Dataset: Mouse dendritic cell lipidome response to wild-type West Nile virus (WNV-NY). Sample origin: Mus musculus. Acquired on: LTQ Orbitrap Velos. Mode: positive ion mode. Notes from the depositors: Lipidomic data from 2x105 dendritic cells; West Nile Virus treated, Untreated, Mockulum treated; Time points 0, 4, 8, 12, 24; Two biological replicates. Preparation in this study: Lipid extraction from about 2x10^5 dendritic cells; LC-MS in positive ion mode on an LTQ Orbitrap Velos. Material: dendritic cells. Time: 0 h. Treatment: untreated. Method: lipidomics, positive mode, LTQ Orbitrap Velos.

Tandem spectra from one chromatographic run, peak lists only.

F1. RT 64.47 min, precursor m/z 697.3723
[283.308] 12.3; [305.316] 23.9; [311.330] 18.3; [312.321] 5.1; [323.342] 100.0; [340.003] 37.7; [440.435] 3.2; [641.601] 6.6; [653.595] 2.9; [662.908] 3.2; [665.786] 2.9; [678.897] 7.2; [680.182] 85.4; [680.939] 4.2

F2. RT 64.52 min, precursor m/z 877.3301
[270.285] 24.9; [382.292] 69.8; [577.634] 26.7; [602.456] 28.8; [603.624] 16.1; [658.533] 39.6; [664.449] 18.1; [765.581] 14.5; [817.700] 14.6; [821.419] 100.0; [858.953] 19.2; [859.757] 50.2; [860.429] 57.6; [868.529] 15.1

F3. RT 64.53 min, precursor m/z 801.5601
[182.234] 1.5; [184.075] 32.8; [185.080] 3.9; [219.177] 39.4; [270.318] 100.0; [338.346] 24.2; [379.855] 1.5; [391.353] 1.5; [476.774] 1.5; [477.021] 1.8; [491.034] 2.5; [505.051] 40.3; [621.961] 1.7; [702.547] 1.5

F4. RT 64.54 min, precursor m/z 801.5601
[184.036] 3.5; [203.059] 4.3; [219.114] 100.0; [219.837] 1.7; [270.304] 19.6; [338.331] 7.2; [504.320] 2.0; [505.119] 6.7; [560.230] 4.4; [672.463] 1.8; [728.394] 10.6; [782.692] 3.2; [783.899] 15.1; [784.596] 18.4

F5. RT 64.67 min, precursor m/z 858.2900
[294.251] 6.9; [576.160] 8.7; [620.044] 100.0; [634.079] 6.7; [690.149] 9.6; [704.248] 11.5; [718.169] 16.2; [732.158] 20.6; [746.213] 20.6; [760.229] 25.0; [774.278] 21.9; [788.264] 19.7; [802.229] 17.0; [816.316] 6.2

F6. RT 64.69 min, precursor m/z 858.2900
[294.250] 8.0; [576.071] 9.6; [620.037] 100.0; [634.055] 5.6; [690.124] 7.6; [704.151] 10.1; [718.179] 16.0; [732.160] 17.1; [746.182] 20.5; [760.210] 21.4; [774.234] 21.9; [788.236] 17.8; [802.229] 14.5; [816.265] 5.4

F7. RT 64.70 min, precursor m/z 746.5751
[183.993] 100.0; [184.973] 2.2; [300.308] 1.0; [577.643] 1.9; [603.554] 2.8; [604.618] 4.6; [605.584] 52.9; [606.356] 2.6; [703.550] 1.8; [727.808] 1.1; [728.711] 2.9; [729.734] 1.1

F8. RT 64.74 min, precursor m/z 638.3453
[109.102] 1.4; [184.073] 1.8; [283.266] 2.5; [309.280] 1.6; [311.299] 1.8; [337.028] 3.7; [338.026] 1.9; [393.091] 8.9; [394.095] 7.0; [470.123] 2.8; [525.185] 9.2; [526.189] 27.1; [581.249] 13.1; [582.252] 100.0

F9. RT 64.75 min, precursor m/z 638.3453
[283.312] 1.1; [309.305] 1.8; [342.322] 1.4; [525.375] 1.1; [526.309] 2.8; [565.559] 1.8; [581.304] 18.3; [582.302] 100.0; [583.306] 2.0; [593.639] 1.2; [619.600] 2.6; [620.867] 11.0; [621.515] 12.8

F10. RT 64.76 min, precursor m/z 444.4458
[123.127] 12.2; [149.009] 10.8; [219.116] 10.9; [233.168] 11.1; [345.313] 15.7; [381.465] 11.7; [384.312] 18.0; [386.404] 10.4; [387.368] 12.8; [388.338] 54.7; [389.449] 14.3; [409.463] 17.9; [426.284] 100.0; [429.070] 60.8

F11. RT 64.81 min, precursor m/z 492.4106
[228.211] 20.8; [247.212] 1.7; [265.288] 3.9; [282.267] 41.1; [289.231] 1.3; [436.461] 1.4; [437.278] 3.0; [447.371] 100.0; [473.548] 3.5; [474.499] 17.8; [475.465] 6.1

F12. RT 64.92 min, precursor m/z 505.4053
[95.087] 83.7; [95.863] 40.5; [97.102] 89.0; [108.046] 87.0; [109.102] 100.0; [111.118] 78.8; [123.118] 75.8; [125.134] 38.5; [137.133] 54.5; [193.191] 39.4; [223.245] 39.8; [225.151] 96.0; [373.975] 37.6; [402.877] 37.4

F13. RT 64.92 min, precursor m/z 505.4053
[207.134] 4.1; [225.209] 11.8; [235.117] 9.5; [261.284] 3.6; [283.241] 6.1; [295.363] 4.9; [319.265] 4.2; [365.371] 5.4; [379.432] 4.5; [431.478] 3.6; [448.801] 7.0; [469.546] 13.5; [487.561] 100.0; [488.399] 39.6

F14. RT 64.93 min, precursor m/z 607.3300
[241.043] 13.8; [272.195] 11.5; [279.093] 36.8; [280.101] 35.6; [297.085] 14.7; [298.106] 13.5; [335.206] 19.1; [336.181] 31.5; [337.202] 21.1; [494.250] 30.5; [495.262] 20.1; [550.353] 38.3; [551.349] 100.0; [589.621] 11.4

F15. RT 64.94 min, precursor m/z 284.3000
[95.104] 2.5; [102.087] 2.9; [135.103] 3.3; [137.168] 2.7; [141.179] 2.6; [152.158] 3.9; [158.125] 14.7; [164.206] 5.3; [184.096] 2.6; [199.207] 4.6; [200.218] 2.5; [248.238] 26.5; [266.258] 51.7; [267.279] 100.0

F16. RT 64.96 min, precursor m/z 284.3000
[127.119] 2.4; [151.102] 2.6; [177.215] 3.4; [196.206] 2.7; [199.208] 4.8; [213.168] 3.6; [228.211] 2.5; [247.281] 8.4; [248.281] 25.1; [249.280] 48.1; [256.313] 13.2; [266.273] 43.0; [267.294] 100.0; [267.960] 4.1

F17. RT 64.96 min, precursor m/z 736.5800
[125.001] 2.3; [184.075] 100.0; [185.079] 25.1; [186.080] 11.2; [736.580] 1.1

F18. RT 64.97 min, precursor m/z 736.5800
[183.996] 100.0; [184.996] 28.5; [185.992] 10.7; [309.326] 2.8; [480.350] 1.0; [704.223] 4.6; [718.631] 1.6; [719.623] 2.2

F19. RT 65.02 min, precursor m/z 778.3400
[364.294] 16.1; [365.380] 9.4; [387.387] 5.8; [389.428] 5.5; [390.354] 22.6; [391.463] 14.0; [392.311] 20.0; [415.444] 13.2; [535.621] 5.5; [637.013] 4.8; [637.699] 100.0; [743.680] 18.2; [760.175] 21.8; [761.360] 75.9

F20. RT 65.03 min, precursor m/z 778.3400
[364.288] 16.5; [365.300] 12.8; [366.357] 4.8; [387.363] 11.6; [389.387] 8.3; [390.384] 18.8; [391.420] 8.6; [392.356] 26.0; [393.371] 5.2; [415.365] 6.4; [637.616] 100.0; [743.661] 18.9; [759.868] 11.3; [761.197] 83.1

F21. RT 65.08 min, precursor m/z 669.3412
[165.152] 2.3; [283.334] 10.9; [284.324] 3.9; [295.290] 74.3; [311.367] 8.8; [312.310] 3.0; [325.390] 3.1; [340.091] 20.4; [524.758] 1.7; [613.280] 4.0; [624.443] 7.5; [650.842] 16.4; [652.211] 100.0; [652.915] 1.9

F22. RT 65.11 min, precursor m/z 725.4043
[340.058] 26.0; [351.370] 100.0; [361.271] 13.0; [362.387] 11.1; [364.301] 37.3; [365.249] 31.5; [600.717] 3.6; [601.667] 4.5; [667.368] 6.8; [669.457] 5.7; [690.759] 3.8; [706.615] 9.8; [707.655] 40.2; [708.536] 57.0

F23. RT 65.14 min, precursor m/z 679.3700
[95.086] 5.9; [115.088] 8.6; [123.118] 4.3; [139.078] 3.3; [157.089] 3.4; [184.075] 14.5; [303.941] 2.6; [309.282] 100.0; [310.285] 95.7; [369.323] 2.5; [466.312] 2.5; [523.910] 3.4; [529.130] 2.8; [567.297] 5.2

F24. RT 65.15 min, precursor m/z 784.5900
[184.019] 100.0; [185.078] 1.1; [496.309] 1.0; [600.628] 5.2; [601.614] 2.8; [643.703] 2.8; [724.547] 33.4; [725.562] 20.2; [728.639] 1.9; [749.788] 3.1; [766.164] 3.9; [766.848] 4.6; [767.700] 6.4; [784.583] 5.9

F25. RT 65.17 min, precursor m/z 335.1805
[193.064] 2.7; [205.003] 5.4; [213.152] 9.7; [215.101] 6.7; [223.044] 22.6; [243.155] 43.6; [253.261] 2.0; [271.211] 40.1; [277.154] 7.3; [279.110] 100.0; [279.859] 2.1; [281.123] 5.9; [305.182] 3.0; [317.298] 5.0

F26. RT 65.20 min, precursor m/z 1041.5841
[369.092] 12.4; [437.784] 18.0; [550.003] 18.3; [625.830] 17.0; [733.461] 12.2; [748.618] 15.4; [767.992] 13.7; [848.061] 13.4; [870.123] 18.7; [981.757] 15.9; [985.669] 14.0; [998.346] 16.2; [1023.771] 100.0; [1024.683] 38.3

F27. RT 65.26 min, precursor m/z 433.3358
[99.117] 19.2; [127.064] 63.3; [149.032] 20.3; [275.101] 100.0; [288.299] 6.1; [289.177] 85.8; [293.259] 32.1; [307.245] 29.0; [320.990] 31.9; [322.963] 18.3; [377.248] 29.6; [414.667] 7.6; [415.482] 48.2; [416.510] 21.3

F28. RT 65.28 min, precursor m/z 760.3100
[184.075] 27.1; [314.309] 41.1; [508.025] 2.0; [760.310] 100.0

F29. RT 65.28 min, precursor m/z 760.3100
[184.063] 50.9; [268.299] 6.7; [314.345] 100.0; [315.249] 3.3; [508.035] 27.1; [520.039] 3.7; [550.099] 3.3

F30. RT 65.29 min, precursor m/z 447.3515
[99.108] 19.3; [141.099] 69.9; [149.067] 6.0; [167.055] 1.4; [289.106] 100.0; [307.172] 39.2; [308.186] 1.4; [429.479] 1.1

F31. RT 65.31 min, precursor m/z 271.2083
[121.061] 7.9; [145.161] 1.4; [157.128] 2.1; [158.105] 6.7; [159.061] 50.8; [187.223] 3.8; [213.201] 3.8; [215.149] 100.0; [216.019] 2.8; [229.223] 1.5; [241.217] 1.6; [243.297] 1.8; [253.279] 2.1; [254.255] 14.3

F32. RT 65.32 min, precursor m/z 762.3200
[184.075] 0.6; [314.308] 11.2; [315.312] 30.2; [316.315] 16.3; [508.025] 1.1; [509.028] 1.0; [762.315] 100.0

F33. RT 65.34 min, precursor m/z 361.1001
[117.004] 1.2; [146.957] 15.6; [159.006] 2.6; [165.021] 9.1; [210.976] 6.9; [215.112] 4.2; [223.048] 7.1; [225.054] 1.7; [241.053] 1.4; [279.107] 27.9; [287.079] 1.6; [305.041] 100.0; [331.122] 15.9; [343.157] 2.8

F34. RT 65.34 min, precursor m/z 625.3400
[117.011] 100.0; [118.015] 17.7; [147.022] 10.1; [165.033] 10.7; [354.193] 10.9; [361.102] 15.0; [362.103] 20.3; [363.106] 15.3; [388.156] 14.5; [389.156] 10.2; [417.164] 10.2; [418.166] 43.2; [419.169] 43.4; [625.337] 10.5

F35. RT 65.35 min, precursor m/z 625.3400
[361.159] 10.8; [362.151] 15.2; [363.125] 10.4; [372.386] 1.1; [373.359] 1.3; [387.278] 1.1; [388.259] 2.6; [389.215] 1.3; [417.238] 47.1; [418.225] 100.0; [419.199] 76.5; [419.814] 3.2; [569.451] 1.0

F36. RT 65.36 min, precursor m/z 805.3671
[390.247] 39.8; [391.291] 21.8; [451.442] 34.9; [588.401] 25.6; [599.313] 23.4; [663.802] 25.9; [664.636] 48.1; [745.691] 23.0; [748.592] 29.2; [756.222] 41.1; [768.937] 27.8; [786.753] 29.1; [787.675] 100.0; [788.577] 46.0

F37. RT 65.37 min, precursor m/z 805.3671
[451.694] 20.2; [479.496] 21.5; [521.620] 19.9; [588.546] 23.4; [599.520] 19.2; [663.858] 28.9; [664.713] 56.3; [756.380] 49.8; [769.832] 21.1; [770.588] 26.5; [786.770] 43.6; [787.852] 100.0; [788.562] 35.6; [789.214] 22.3

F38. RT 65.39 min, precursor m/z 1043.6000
[475.350] 28.2; [539.175] 34.7; [627.266] 25.7; [656.514] 49.4; [690.692] 25.5; [745.920] 24.6; [773.704] 41.4; [807.586] 100.0; [939.672] 27.0; [999.015] 25.5; [1001.626] 25.4; [1008.525] 43.4; [1024.989] 38.5; [1025.881] 37.2

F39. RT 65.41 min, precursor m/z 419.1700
[147.003] 3.8; [165.026] 3.9; [211.008] 3.2; [229.090] 2.0; [280.108] 2.7; [281.107] 1.8; [305.044] 3.0; [306.046] 8.1; [307.088] 7.4; [361.161] 9.4; [362.138] 47.1; [363.149] 100.0; [389.214] 12.1; [401.411] 3.2

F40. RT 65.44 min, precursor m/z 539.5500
[254.252] 15.2; [255.254] 16.3; [271.277] 8.3; [272.281] 9.7; [281.298] 20.9; [282.282] 70.1; [283.286] 100.0; [284.289] 27.3; [299.309] 37.7; [300.312] 56.5; [301.315] 14.8; [310.312] 11.1; [311.317] 19.9; [328.344] 10.4

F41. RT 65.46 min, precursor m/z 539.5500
[253.314] 12.7; [254.299] 16.1; [272.330] 4.3; [282.333] 100.0; [283.299] 25.2; [299.332] 20.9; [300.317] 28.1; [309.387] 13.0; [310.348] 23.0; [311.347] 5.9; [327.370] 4.7; [328.366] 7.2; [520.617] 20.2; [521.597] 5.3

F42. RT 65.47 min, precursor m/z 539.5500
[253.306] 13.9; [254.293] 16.1; [281.334] 71.0; [282.283] 100.0; [283.256] 24.9; [299.308] 22.0; [300.292] 28.2; [309.328] 13.2; [310.318] 23.5; [311.282] 5.6; [327.329] 4.8; [328.305] 7.8; [520.552] 20.4; [521.598] 6.0

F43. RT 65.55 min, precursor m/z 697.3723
[311.365] 21.4; [322.702] 4.1; [323.306] 93.0; [325.394] 6.6; [340.037] 26.7; [440.508] 5.1; [552.581] 8.3; [573.415] 3.5; [585.372] 4.7; [639.506] 3.6; [641.436] 21.9; [678.788] 15.7; [680.187] 100.0; [681.089] 4.4

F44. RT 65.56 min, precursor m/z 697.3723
[297.263] 2.4; [305.274] 17.3; [311.243] 20.1; [312.121] 4.2; [323.277] 100.0; [339.999] 28.5; [412.378] 4.1; [440.418] 3.4; [552.644] 5.0; [573.686] 8.8; [637.304] 4.3; [641.517] 23.3; [678.999] 12.7; [680.261] 81.6

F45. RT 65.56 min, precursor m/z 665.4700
[267.278] 1.4; [440.205] 1.9; [459.212] 1.5; [495.275] 5.7; [496.274] 30.5; [497.278] 43.8; [524.582] 1.4; [551.338] 5.5; [552.337] 41.2; [553.341] 100.0; [567.275] 2.4; [608.401] 16.8; [609.404] 75.5; [648.549] 1.8

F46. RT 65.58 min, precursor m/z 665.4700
[459.308] 1.4; [552.393] 6.6; [553.383] 14.2; [608.460] 23.2; [609.444] 100.0; [610.159] 4.1; [623.360] 4.5; [630.581] 3.1; [647.709] 2.4; [648.580] 1.6

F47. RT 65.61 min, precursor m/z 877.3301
[578.669] 35.5; [604.799] 15.8; [607.537] 15.5; [664.515] 14.1; [738.974] 19.8; [817.729] 23.5; [819.407] 17.4; [820.649] 16.0; [821.654] 100.0; [842.909] 20.7; [859.128] 52.5; [859.883] 75.8; [860.494] 64.1; [861.194] 28.0

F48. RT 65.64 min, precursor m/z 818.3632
[184.040] 100.0; [521.655] 16.6; [547.562] 22.1; [576.358] 9.3; [633.652] 10.0; [676.603] 10.1; [677.755] 29.0; [705.602] 8.2; [745.554] 9.1; [758.659] 18.2; [774.687] 8.0; [799.794] 36.9; [800.758] 57.4; [801.765] 22.3

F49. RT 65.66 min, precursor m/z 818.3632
[184.032] 100.0; [547.509] 16.1; [561.409] 7.1; [563.742] 9.1; [633.379] 11.7; [677.646] 27.8; [757.707] 12.8; [758.779] 29.0; [759.628] 10.4; [760.776] 12.0; [761.766] 7.1; [799.831] 36.6; [800.745] 41.8; [801.872] 17.9

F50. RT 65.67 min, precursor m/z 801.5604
[125.001] 2.7; [135.956] 2.1; [164.009] 2.2; [184.075] 100.0; [185.079] 10.2; [186.079] 3.1; [219.176] 14.3; [270.318] 26.1; [336.061] 2.2; [338.347] 5.4; [341.243] 2.0; [505.048] 10.3; [739.790] 2.2; [794.945] 2.2

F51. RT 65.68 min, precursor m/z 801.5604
[183.997] 7.0; [203.059] 8.2; [219.112] 100.0; [504.023] 2.2; [560.218] 3.4; [660.761] 2.5; [727.442] 3.2; [728.536] 8.4; [741.806] 2.6; [745.637] 2.9; [758.664] 2.2; [782.782] 6.0; [783.890] 23.3; [784.587] 20.2

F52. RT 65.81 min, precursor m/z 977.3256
[535.605] 16.1; [599.814] 15.7; [661.487] 15.8; [680.916] 16.4; [721.757] 51.7; [757.540] 32.6; [758.656] 18.0; [759.793] 56.7; [770.759] 16.0; [800.018] 33.1; [905.944] 16.7; [958.844] 47.5; [959.816] 100.0; [961.014] 36.7

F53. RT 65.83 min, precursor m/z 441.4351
[185.136] 1.0; [233.208] 2.8; [234.210] 4.6; [235.202] 2.3; [384.206] 3.1; [385.211] 10.8; [423.434] 100.0; [424.330] 4.1

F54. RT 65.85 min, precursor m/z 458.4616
[174.179] 4.3; [184.090] 4.8; [325.347] 7.3; [326.163] 5.2; [335.242] 6.0; [351.261] 3.8; [387.388] 4.6; [394.384] 3.8; [402.130] 18.8; [415.413] 5.0; [429.230] 100.0; [430.246] 11.8; [440.401] 22.9; [441.350] 32.1

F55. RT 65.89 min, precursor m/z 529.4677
[148.972] 9.7; [161.053] 7.3; [167.034] 9.0; [203.093] 10.5; [217.182] 5.3; [219.155] 21.5; [259.153] 29.3; [357.318] 5.8; [399.377] 38.1; [416.738] 4.8; [417.345] 100.0; [473.389] 25.3; [487.490] 44.2; [511.523] 4.5

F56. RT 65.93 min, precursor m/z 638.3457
[147.118] 10.5; [148.122] 5.0; [239.050] 4.9; [283.266] 5.1; [311.297] 5.7; [337.026] 39.2; [338.030] 17.3; [393.090] 42.5; [394.094] 30.5; [470.125] 13.0; [525.183] 18.5; [526.188] 58.8; [581.248] 13.8; [582.251] 100.0

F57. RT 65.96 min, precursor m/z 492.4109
[221.174] 2.2; [222.204] 1.7; [228.233] 29.2; [229.231] 1.2; [247.206] 2.8; [282.288] 59.1; [381.221] 1.3; [436.532] 4.9; [437.222] 3.4; [447.348] 100.0; [456.423] 1.8; [473.530] 2.9; [474.526] 21.4; [475.460] 6.4

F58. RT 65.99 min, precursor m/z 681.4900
[422.390] 26.6; [425.468] 17.4; [429.287] 17.9; [537.681] 34.7; [538.616] 14.4; [551.599] 22.1; [569.487] 16.1; [583.644] 25.1; [609.722] 22.9; [624.079] 25.5; [625.506] 100.0; [652.445] 16.6; [663.767] 74.6; [664.667] 23.8

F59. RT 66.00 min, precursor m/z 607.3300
[241.163] 2.7; [272.240] 2.6; [279.136] 7.6; [280.128] 6.1; [297.135] 3.1; [298.134] 3.1; [335.189] 5.0; [336.210] 7.2; [337.203] 4.5; [494.264] 5.5; [495.308] 15.3; [550.513] 10.8; [551.395] 100.0; [552.282] 2.1

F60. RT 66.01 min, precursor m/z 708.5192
[184.075] 4.1; [185.079] 1.3; [383.147] 1.7; [439.207] 21.6; [495.271] 100.0; [551.334] 51.4; [607.397] 12.5
